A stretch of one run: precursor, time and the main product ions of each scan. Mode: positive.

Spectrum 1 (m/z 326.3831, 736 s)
peak_list = {
    71.0864: 2,
    83.0864: 2,
    111.1161: 2,
    157.0890: 2,
    175.0352: 2,
    184.2084: 3,
    186.2245: 16,
    187.2319: 3,
    197.0827: 3,
    229.1088: 2,
    243.1629: 4,
    245.9606: 3,
    299.1869: 2,
    311.8305: 3,
    326.3837: 100
}

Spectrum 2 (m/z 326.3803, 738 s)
peak_list = {
    93.0679: 2,
    124.0429: 2,
    186.2216: 15,
    187.2274: 5,
    243.1539: 2,
    245.9656: 2,
    326.3800: 100
}

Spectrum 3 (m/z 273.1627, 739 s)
peak_list = {
    197.0444: 6,
    199.0893: 5,
    232.0577: 16,
    273.1623: 100
}

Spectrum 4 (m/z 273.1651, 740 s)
peak_list = {
    144.9883: 7,
    175.0634: 6,
    188.0748: 15,
    232.0590: 12,
    273.1650: 100
}

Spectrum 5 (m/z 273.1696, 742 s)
peak_list = {
    158.0935: 9,
    217.1190: 5,
    273.1701: 100
}

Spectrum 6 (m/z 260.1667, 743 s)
peak_list = {
    100.0853: 3,
    146.0625: 3,
    175.0645: 30,
    176.0627: 9,
    177.0748: 3,
    188.0707: 4,
    201.1123: 3,
    260.1676: 100
}

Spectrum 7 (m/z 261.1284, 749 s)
peak_list = {
    146.0639: 14,
    147.0667: 15,
    159.0623: 12,
    161.1301: 13,
    162.0576: 33,
    175.0608: 100,
    176.0631: 20,
    188.0679: 15,
    261.1278: 61
}

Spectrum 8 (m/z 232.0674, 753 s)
peak_list = {
    144.9971: 35,
    145.9989: 6,
    196.0774: 5,
    216.1381: 5,
    232.0680: 100
}

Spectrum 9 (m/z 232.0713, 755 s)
peak_list = {
    100.0798: 6,
    126.0939: 4,
    129.1187: 4,
    132.9701: 3,
    144.9998: 40,
    148.0954: 4,
    148.9841: 4,
    149.0844: 6,
    216.1828: 4,
    230.0586: 3,
    232.0721: 100
}

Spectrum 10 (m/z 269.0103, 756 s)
peak_list = {
    104.9967: 100,
    105.9997: 4,
    136.0685: 18,
    187.0027: 11,
    204.0300: 3,
    206.1606: 2,
    210.0860: 2,
    226.1542: 2,
    234.1575: 2
}

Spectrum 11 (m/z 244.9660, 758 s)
peak_list = {
    69.0733: 7,
    80.9513: 100,
    82.9485: 35,
    85.9548: 9,
    104.9964: 61,
    110.0301: 6,
    124.0939: 13,
    137.1274: 6,
    146.9453: 6,
    174.0982: 6,
    184.1833: 10,
    185.1214: 6,
    186.2330: 7,
    188.0052: 6,
    219.1712: 6
}

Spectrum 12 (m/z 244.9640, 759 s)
peak_list = {
    80.9503: 100,
    82.9472: 16,
    104.9958: 50,
    120.9973: 4,
    124.0905: 8,
    139.0583: 4,
    163.0406: 6
}

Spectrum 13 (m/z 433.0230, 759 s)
peak_list = {
    104.9964: 100,
    106.0011: 2,
    187.0031: 86,
    188.0063: 2,
    269.0098: 21
}

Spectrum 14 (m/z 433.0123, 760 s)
peak_list = {
    104.9937: 100,
    186.9980: 91,
    188.0019: 3,
    269.0022: 17
}

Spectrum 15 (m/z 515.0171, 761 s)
peak_list = {
    104.9937: 50,
    186.9981: 100,
    188.0020: 4,
    269.0028: 48,
    270.0054: 3
}

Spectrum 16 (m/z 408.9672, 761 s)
peak_list = {
    80.9481: 16,
    82.9466: 3,
    104.9933: 100,
    105.9974: 4,
    162.0523: 21,
    162.9530: 4,
    163.0364: 4,
    186.9977: 55,
    244.9581: 14,
    246.9608: 4,
    269.0041: 8,
    308.1677: 3
}

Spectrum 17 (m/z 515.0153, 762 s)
peak_list = {
    104.9932: 44,
    186.9975: 100,
    188.0013: 4,
    269.0027: 45,
    270.0068: 4
}

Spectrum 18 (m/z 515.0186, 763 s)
peak_list = {
    104.9939: 60,
    186.9989: 100,
    188.0031: 5,
    269.0041: 41,
    270.0077: 4
}

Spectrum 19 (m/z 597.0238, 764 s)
peak_list = {
    104.9944: 34,
    105.9984: 2,
    176.0700: 2,
    186.9985: 100,
    188.0030: 6,
    210.0553: 3,
    269.0038: 90,
    270.0072: 8,
    433.0132: 3
}

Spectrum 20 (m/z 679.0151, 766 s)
peak_list = {
    104.9929: 10,
    186.9958: 49,
    268.9984: 100,
    270.0019: 7,
    351.0045: 7,
    433.0048: 19
}

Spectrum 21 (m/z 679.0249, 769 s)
peak_list = {
    104.9942: 9,
    186.9977: 42,
    228.9881: 2,
    269.0019: 100,
    270.0067: 5,
    351.0074: 4,
    433.0114: 10,
    515.0173: 3
}

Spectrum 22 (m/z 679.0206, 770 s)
peak_list = {
    104.9927: 21,
    134.0199: 3,
    164.0289: 4,
    176.0629: 4,
    186.9967: 61,
    188.0005: 6,
    206.9361: 2,
    220.9089: 2,
    228.9849: 5,
    244.9563: 4,
    258.0646: 2,
    260.9323: 4,
    269.0010: 100,
    270.0056: 9,
    285.0662: 2,
    310.0290: 2,
    351.0051: 7,
    365.1200: 3,
    372.9835: 2,
    433.0088: 12,
    434.0070: 2,
    515.0184: 3
}

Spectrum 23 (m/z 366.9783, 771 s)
peak_list = {
    104.9934: 100,
    120.0045: 27,
    120.9667: 87,
    133.1017: 13,
    134.0231: 36,
    152.1095: 16,
    186.9987: 95,
    201.8652: 14,
    202.0061: 16,
    202.9724: 23,
    214.0416: 18,
    244.9525: 15,
    249.0601: 32,
    254.0475: 33,
    262.2192: 18,
    271.9672: 15,
    284.9775: 22,
    287.1305: 14,
    315.9140: 14,
    324.3316: 61,
    365.1177: 19
}

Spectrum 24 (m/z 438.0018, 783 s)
peak_list = {
    80.9474: 6,
    89.0368: 6,
    129.1020: 9,
    147.0619: 9,
    163.9765: 5,
    184.8868: 6,
    215.2545: 6,
    274.9943: 9,
    283.1102: 6,
    287.0130: 6,
    289.0070: 100,
    290.0145: 15,
    291.0038: 13,
    301.0130: 10,
    307.0188: 14,
    331.0434: 6,
    332.9828: 14,
    333.9866: 40,
    334.9908: 6,
    335.9862: 10,
    418.1502: 7,
    426.0585: 6
}

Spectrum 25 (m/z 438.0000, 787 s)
peak_list = {
    148.0560: 5,
    159.0881: 4,
    185.0438: 4,
    225.2247: 4,
    243.1578: 4,
    249.9605: 4,
    264.9346: 4,
    267.0258: 4,
    275.9933: 4,
    276.9294: 11,
    287.0119: 6,
    289.0104: 100,
    290.0144: 5,
    301.0099: 5,
    307.0191: 12,
    333.9236: 4,
    333.9897: 26,
    334.9977: 6,
    341.8003: 5,
    378.9844: 5,
    396.6727: 4,
    428.2202: 6
}

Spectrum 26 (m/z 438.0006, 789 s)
peak_list = {
    74.0216: 6,
    142.9722: 6,
    147.0710: 8,
    151.9937: 6,
    179.9798: 6,
    249.9801: 7,
    274.9958: 14,
    276.9310: 16,
    287.0128: 15,
    289.0103: 100,
    290.0142: 24,
    291.0144: 7,
    300.0073: 8,
    307.0201: 9,
    321.1342: 6,
    332.9897: 6,
    333.9889: 49,
    334.9974: 9,
    335.9936: 6,
    350.1636: 8,
    368.2079: 5,
    377.9825: 6
}

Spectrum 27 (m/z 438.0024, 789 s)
peak_list = {
    69.0308: 6,
    100.0245: 10,
    115.9616: 6,
    121.0760: 6,
    148.0617: 6,
    184.1390: 7,
    184.8914: 9,
    264.9301: 9,
    273.9857: 11,
    274.9916: 15,
    276.9289: 8,
    277.0117: 7,
    287.0119: 16,
    289.0087: 100,
    290.0136: 21,
    291.0060: 10,
    299.9998: 6,
    307.0187: 11,
    332.9827: 11,
    333.9923: 43,
    385.2333: 6,
    404.0875: 6
}

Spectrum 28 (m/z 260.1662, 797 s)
peak_list = {
    98.9742: 34,
    101.9498: 5,
    110.9518: 14,
    119.9611: 7,
    124.9697: 7,
    129.9659: 6,
    134.9721: 10,
    145.9660: 6,
    146.0572: 6,
    152.9870: 5,
    157.9750: 7,
    158.9993: 11,
    162.0535: 5,
    164.0034: 11,
    175.0621: 36,
    183.0168: 5,
    183.9660: 5,
    214.2171: 6,
    217.8870: 5,
    220.9186: 6,
    253.8953: 7,
    260.1644: 100
}

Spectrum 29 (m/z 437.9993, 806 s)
peak_list = {
    84.9595: 6,
    111.0908: 5,
    146.0620: 5,
    245.1326: 6,
    255.2171: 5,
    258.1480: 5,
    264.9689: 6,
    273.9896: 8,
    274.9948: 15,
    289.0085: 100,
    290.0118: 36,
    291.0080: 25,
    300.0042: 10,
    301.0053: 13,
    307.0201: 13,
    321.9920: 5,
    326.6901: 6,
    332.9873: 9,
    333.9892: 58,
    334.9886: 19,
    335.9870: 10,
    369.1656: 5
}

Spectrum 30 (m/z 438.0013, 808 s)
peak_list = {
    146.0610: 4,
    176.9344: 3,
    245.0687: 3,
    252.8336: 3,
    269.9847: 4,
    272.9845: 3,
    274.9961: 6,
    276.9314: 15,
    287.0168: 6,
    288.0181: 6,
    289.0091: 100,
    290.0140: 25,
    291.0096: 7,
    291.8985: 3,
    292.0047: 4,
    295.1911: 6,
    300.0025: 6,
    307.0220: 5,
    332.9826: 6,
    333.9884: 49,
    334.9944: 7,
    335.9821: 4
}

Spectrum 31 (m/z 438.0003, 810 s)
peak_list = {
    126.0576: 5,
    151.1173: 6,
    155.9624: 7,
    201.9681: 6,
    264.9305: 6,
    274.0217: 10,
    274.9927: 11,
    276.9301: 16,
    278.9424: 7,
    284.9518: 5,
    288.0126: 6,
    289.0095: 100,
    290.0107: 13,
    295.1958: 8,
    301.0079: 7,
    307.0220: 18,
    332.9814: 7,
    333.9870: 22,
    334.9945: 10,
    335.9872: 10,
    377.9773: 7,
    378.9787: 7
}

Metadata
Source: Pseudomonas aeruginosa
Instrument: impact
Setting: static 24-well plate, 37 C
Porcine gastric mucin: none
Strain: PAO1
Medium: SCFM1 artificial sputum medium
Time: 72 h
Dataset: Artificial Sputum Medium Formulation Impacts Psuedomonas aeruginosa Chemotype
